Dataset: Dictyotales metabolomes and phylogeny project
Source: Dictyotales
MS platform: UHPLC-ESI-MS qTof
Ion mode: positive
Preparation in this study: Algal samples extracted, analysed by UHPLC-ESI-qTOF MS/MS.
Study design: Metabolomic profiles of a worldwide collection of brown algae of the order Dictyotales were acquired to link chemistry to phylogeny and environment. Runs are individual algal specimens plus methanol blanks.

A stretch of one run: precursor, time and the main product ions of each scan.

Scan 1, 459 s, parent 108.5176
106.0149 136
99.9505 119
97.0087 172
96.0102 99
90.9484 318
88.0068 76
87.0040 999
81.9414 76
72.9419 119
72.9376 116
57.9361 89
56.9654 126
55.9349 132
53.0400 132

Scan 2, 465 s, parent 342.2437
342.2433 999
340.2275 142
282.2229 252
280.2101 135
263.1755 119
226.1591 119
207.1164 125
198.1261 229
181.0994 118
155.0892 106
143.0830 103
105.0699 149
91.0537 143
81.0696 106

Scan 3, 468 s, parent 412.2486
412.2544 999
354.2577 210
352.2548 202
352.2294 286
223.1593 278
208.1181 218
195.1156 184
181.1152 241
159.1178 160
157.1014 189
131.0869 191
116.0663 160
107.0877 333
102.0568 165

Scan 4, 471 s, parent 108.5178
106.9628 92
105.0147 157
99.9494 173
98.0357 119
97.0102 297
96.0098 448
92.9465 130
90.9481 464
88.9549 92
87.0047 999
81.9376 124
72.9378 119
55.9333 318
55.0155 81

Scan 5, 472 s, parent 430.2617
430.2555 999
399.1749 148
206.1114 138
196.1180 106
171.1144 98
161.1396 91
159.1173 85
158.1009 121
149.1019 86
145.1002 140
109.1011 85
105.0698 121
102.0562 108
93.0687 105

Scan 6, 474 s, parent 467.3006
467.3005 999
408.2578 116
392.2660 115
390.2609 120
350.2505 253
349.2672 90
348.2307 272
306.1879 159
294.1873 91
237.1592 83
183.1177 92
114.1024 245
109.1025 94
97.0743 94

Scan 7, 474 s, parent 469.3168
469.3184 999
467.3018 685
392.2746 116
390.2596 129
390.2448 109
350.2544 287
350.2450 216
348.2426 171
348.2309 195
347.2590 100
308.2020 103
268.1718 125
241.1474 120
114.1032 160

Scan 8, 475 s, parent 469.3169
469.3183 999
467.3040 441
410.2802 124
392.2745 117
350.2619 193
350.2485 191
348.2442 84
348.2286 81
336.2091 78
296.2065 123
294.1862 87
268.1802 95
114.1080 129
109.1006 77

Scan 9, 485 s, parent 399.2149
399.2179 999
397.2939 95
385.1703 98
259.0902 93
192.1715 93
185.1272 81
185.0957 101
174.0981 116
168.0957 86
161.1374 144
155.0951 84
119.0870 150
109.1014 107
105.0686 114

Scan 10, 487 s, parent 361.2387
361.2338 999
359.2402 185
359.2200 157
358.9801 128
183.1130 124
163.1974 159
163.0749 120
147.0947 124
145.1005 120
131.0859 130
119.0861 179
107.0880 152
105.0696 196
81.0721 171

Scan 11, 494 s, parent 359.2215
359.2170 681
281.1903 723
227.1419 958
199.1515 999
187.1514 605
183.1160 723
171.1163 735
157.0999 817
147.1162 770
145.1005 817
143.0878 770
119.0840 764
109.1019 664
107.0845 805

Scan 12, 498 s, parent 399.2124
397.2104 526
340.2037 544
339.1977 999
330.7512 428
277.1626 491
218.1218 508
201.1382 446
159.1158 517
112.8479 419
109.1021 482
105.0684 508
95.0877 428
93.0690 731
91.0494 705

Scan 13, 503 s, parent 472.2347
454.2467 578
454.2182 846
394.2035 550
366.2081 700
348.2050 611
306.1854 999
296.2227 506
279.1808 554
251.1741 510
240.1403 858
209.1370 497
197.1382 489
195.1154 510
93.0705 627

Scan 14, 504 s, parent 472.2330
472.2338 999
454.2237 340
454.2154 303
412.2235 392
394.2037 248
366.2049 310
296.1990 256
292.1367 396
279.1781 248
279.1707 260
252.1794 295
240.1392 328
209.1395 241
109.1007 487

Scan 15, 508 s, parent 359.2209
359.2174 536
357.2241 658
298.2148 853
281.1982 719
211.1509 615
183.1230 573
169.1018 518
157.1006 999
143.0840 627
119.0862 871
109.1006 871
107.0847 585
105.0702 719
69.0700 512

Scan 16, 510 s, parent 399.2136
397.1955 905
341.2201 683
340.1914 666
339.1966 999
338.2135 410
264.1568 478
212.9577 435
208.1336 410
159.1301 538
145.0999 538
143.0901 427
107.0841 513
105.0693 444
93.0708 401

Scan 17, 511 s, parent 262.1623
239.1615 72
239.1470 88
221.1378 61
204.1275 162
203.1250 999
181.0793 56
145.1025 55
129.0790 76
129.0727 87
117.0686 143
95.0160 72
92.0619 84
91.0540 365
79.0213 100

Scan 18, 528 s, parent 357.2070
297.1814 722
251.1804 683
223.1125 728
209.1329 756
185.1304 643
183.1160 756
159.1163 717
155.0876 835
143.0854 762
131.0860 852
109.1015 858
105.0692 830
93.0697 914
81.0694 999

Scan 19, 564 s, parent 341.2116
281.1930 999
197.1346 922
195.1176 678
183.1165 995
169.1007 978
157.1013 888
155.0853 970
145.1002 961
143.0858 665
131.0856 739
119.0852 778
105.0697 954
93.0700 738
91.0544 640

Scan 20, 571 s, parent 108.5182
106.9629 140
106.0185 341
106.0145 341
102.9563 152
99.9476 195
98.0067 146
97.0103 597
96.0163 512
96.0106 256
91.0537 189
90.9462 292
87.0041 999
72.9371 207
55.0407 165

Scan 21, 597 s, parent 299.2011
299.2032 808
197.1320 612
183.1375 593
169.1108 612
157.1006 746
143.0858 999
131.0864 700
129.0694 628
121.1000 593
119.0860 865
109.1006 589
105.0703 827
93.0698 685
81.0690 570

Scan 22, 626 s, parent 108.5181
106.0157 239
99.9478 132
97.0100 999
96.0085 415
95.0116 295
91.0553 132
90.9469 239
88.9513 63
88.0035 69
87.0046 773
85.9792 63
75.9518 132
57.9347 358

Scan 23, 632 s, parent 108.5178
106.0149 328
101.9507 191
98.9392 176
97.9545 240
97.0092 999
96.0101 108
94.0120 201
91.0552 103
90.9472 186
87.0045 289
81.9386 118
74.9985 98
72.9347 147
57.9347 201

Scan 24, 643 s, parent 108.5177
106.0141 645
99.9525 150
97.0085 967
96.0105 315
91.0531 142
90.9495 275
88.0041 102
87.0039 999
83.9368 110
75.9807 181
72.9364 173
65.0614 189
57.9584 102
57.9352 260

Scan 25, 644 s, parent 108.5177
106.0158 324
99.9507 117
98.0056 64
97.0294 175
97.0097 430
96.0089 383
95.0111 117
91.0521 117
90.9565 377
90.9476 356
88.9692 90
87.0042 999
74.9969 85
70.0403 64

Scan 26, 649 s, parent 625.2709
625.2656 999
566.2531 195
565.2711 262
565.2432 266
539.2601 186
538.2863 269
538.2696 412
537.2721 136
537.2554 152
526.2775 95
521.2731 95
466.2451 127
466.2292 92
465.2309 100

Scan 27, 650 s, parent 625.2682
625.2642 999
607.2716 131
581.2984 210
566.2466 211
565.2639 348
565.2386 391
539.2776 176
539.2568 183
538.2899 431
538.2571 431
523.2601 127
521.2742 169
521.2508 152
494.2548 129

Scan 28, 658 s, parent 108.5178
99.9446 222
98.0546 222
97.0089 930
96.9007 222
96.0092 430
93.9552 236
90.9473 291
87.0180 291
87.0047 999
84.9450 264
77.9986 180
72.9368 194
57.9334 652
55.9281 194

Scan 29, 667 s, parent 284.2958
284.2988 999
247.2496 74
226.1310 67
187.1604 91
181.0891 94
180.0805 115
176.0548 102
153.1353 67
149.0791 78
131.0905 70
125.0981 72
107.0852 111
97.1003 85
55.0548 61

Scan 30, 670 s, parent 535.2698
535.2731 999
533.2487 60
533.2222 51
515.4200 51
508.2956 53
508.2779 50
507.2722 108
462.2463 48
447.2185 100
433.2193 84
358.0975 51
345.2303 68
327.1731 55
213.1379 76

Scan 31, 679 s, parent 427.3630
427.3600 999
201.1323 237
197.1375 154
191.1504 159
175.1138 247
159.1202 197
157.1023 177
133.0984 166
121.1010 204
109.1014 267
107.0863 189
105.0694 156
95.0863 204
81.0695 184

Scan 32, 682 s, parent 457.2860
457.2884 999
455.3204 68
443.8938 61
441.3379 56
331.2568 61
327.1615 61
313.1558 44
235.2410 49
149.1340 61
148.1471 115
147.1267 49
147.1138 63
94.0742 41
71.0824 80

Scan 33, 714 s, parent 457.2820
457.2779 999
453.1401 20
364.2544 19
313.6816 21
313.1747 26
294.1953 20
285.1350 19
261.1288 18
259.8980 24
117.0773 45
107.0884 16
103.0737 16
93.0680 16
82.0725 19

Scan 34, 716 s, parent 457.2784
457.2781 999
439.1935 33
321.2230 51
314.1709 34
313.1740 39
313.1573 25
312.1873 22
243.0815 19
215.1884 31
163.1504 21
149.0327 31
109.1034 37
85.0663 34
81.0688 29

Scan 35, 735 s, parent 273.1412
273.1445 376
183.0940 46
182.1100 64
182.0902 75
181.0872 518
180.0799 999
168.0827 104
167.0734 376
154.0629 72
148.1270 40
106.0654 177
55.0180 49

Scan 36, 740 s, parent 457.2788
457.2779 999
455.2606 25
454.0991 23
381.1022 24
355.7789 52
320.2079 14
315.0849 35
313.1703 19
313.1584 23
281.6927 17
222.0983 14
196.1080 14
147.1368 16
122.0359 11

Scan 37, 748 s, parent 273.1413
259.1357 55
258.1206 133
182.0928 68
181.0859 356
180.0821 999
172.1222 68
169.0884 139
168.0829 123
167.0724 528
159.1183 52
154.0617 53
119.0836 52
107.0725 149
106.0666 76

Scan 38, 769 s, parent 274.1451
274.1472 980
197.1073 142
195.0907 114
182.0956 223
181.0875 343
180.0803 999
169.0944 625
168.0829 216
168.0795 192
167.0744 445
154.0553 124
153.0656 124
129.0780 192
106.0652 176

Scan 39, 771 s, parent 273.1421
273.1382 416
271.1941 239
243.1592 84
182.0898 156
181.0888 420
180.1531 84
180.0817 999
170.1005 123
169.0966 165
168.0764 130
167.0748 441
166.0644 84
106.0655 262
91.0565 105

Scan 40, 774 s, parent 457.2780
457.2784 999
455.3093 11
455.2927 9
372.1859 9
343.1496 12
313.1611 16
313.1498 13
292.1977 9
165.0897 14
123.0835 27
89.0617 10
61.0356 8

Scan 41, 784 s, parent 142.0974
140.1132 43
121.9652 999
117.9891 133
108.9556 78
108.9470 63
106.9931 192
98.9501 43
90.9469 43
84.0799 82
80.9395 55
62.9291 466
60.0432 67

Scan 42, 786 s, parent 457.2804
457.2776 999
455.4342 27
414.3693 13
399.4403 24
371.1917 13
321.1931 13
319.2042 27
315.1826 21
313.1720 17
287.0894 13
287.0731 65
196.0218 35
157.9434 13

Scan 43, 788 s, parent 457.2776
457.2775 999
366.2480 11
336.7226 11
316.3144 23
313.1697 35
312.2890 31
274.1695 20
102.1224 23
89.0603 13
50.9909 10

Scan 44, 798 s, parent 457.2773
457.2834 999
369.2298 24
366.9874 16
358.9778 16
313.1651 20
193.1351 16
191.1267 16
89.0617 18
57.0719 63

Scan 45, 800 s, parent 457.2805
457.2785 999
455.2770 49
434.1410 21
425.1680 28
354.8348 83
316.1445 21
313.1652 37
190.0604 21
155.0741 21
111.1212 172
76.0970 21

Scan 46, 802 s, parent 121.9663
121.9659 309
108.0540 218
107.0728 454
107.0512 236
105.0720 272
105.0494 454
105.0408 581
102.0937 327
98.9502 436
95.0498 272
81.0676 272
79.0554 400
64.9249 490
62.9299 999

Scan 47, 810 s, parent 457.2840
457.2896 999
454.0023 51
442.0420 43
439.0107 46
405.3370 26
313.1662 43
210.9272 26

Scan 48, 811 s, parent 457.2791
313.1747 999
313.1649 999
268.1415 817
243.0595 908

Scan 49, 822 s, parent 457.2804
457.2820 999
453.2729 28
427.2187 74
357.2623 21
313.1734 28
313.1553 19
285.0766 34
256.1628 19
147.0781 49

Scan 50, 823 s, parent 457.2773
457.2783 999
411.2058 27
399.3773 28
347.1742 18
340.8719 43
334.1949 27
323.1768 25
311.2577 28
291.7042 15
242.8430 15
133.0809 23

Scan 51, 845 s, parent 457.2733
457.2742 999
418.9905 50
369.2314 35
350.2787 23
323.1117 19
315.1810 33
315.0026 17
313.1590 29
298.0909 31
229.0882 31
218.1110 17
89.0596 29
83.0839 19

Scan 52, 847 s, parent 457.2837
457.2773 999
367.0092 47
313.1763 44
230.1563 31
173.9525 24
165.0452 26
46.0658 21

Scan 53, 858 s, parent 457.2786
457.2784 999
454.3268 22
275.2444 22
239.1411 32
171.0155 22
149.0154 68
145.1188 53
89.0611 29

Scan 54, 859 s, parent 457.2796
457.2741 999
450.2720 27
424.7140 39
313.1635 24
165.1318 32
116.9939 22
89.0575 39

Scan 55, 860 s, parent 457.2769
457.2837 999
429.3801 31
385.1750 31
205.9613 31
163.1348 31
145.1204 52
99.0472 41
76.0436 31

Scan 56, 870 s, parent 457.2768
457.2790 999
451.7921 36
440.0867 30
435.3522 20
346.1703 30
325.1454 20
288.1230 71
256.7159 18
246.9035 26
208.8233 20
124.1155 55
89.0574 53

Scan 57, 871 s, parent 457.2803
457.2782 999
386.2958 24
314.1738 33
313.1677 21
269.0444 40
261.0376 45
158.0875 61
89.0610 28

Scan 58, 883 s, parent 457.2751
457.2807 999
455.3527 39
313.1644 70
187.0811 31

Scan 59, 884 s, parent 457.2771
457.2766 999
310.1926 49
153.0865 41
109.1009 45

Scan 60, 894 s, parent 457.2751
457.2773 999
325.8478 25
313.1725 81
313.1568 38
254.1667 23
219.1765 23
185.1156 51
135.1700 23
98.1198 23
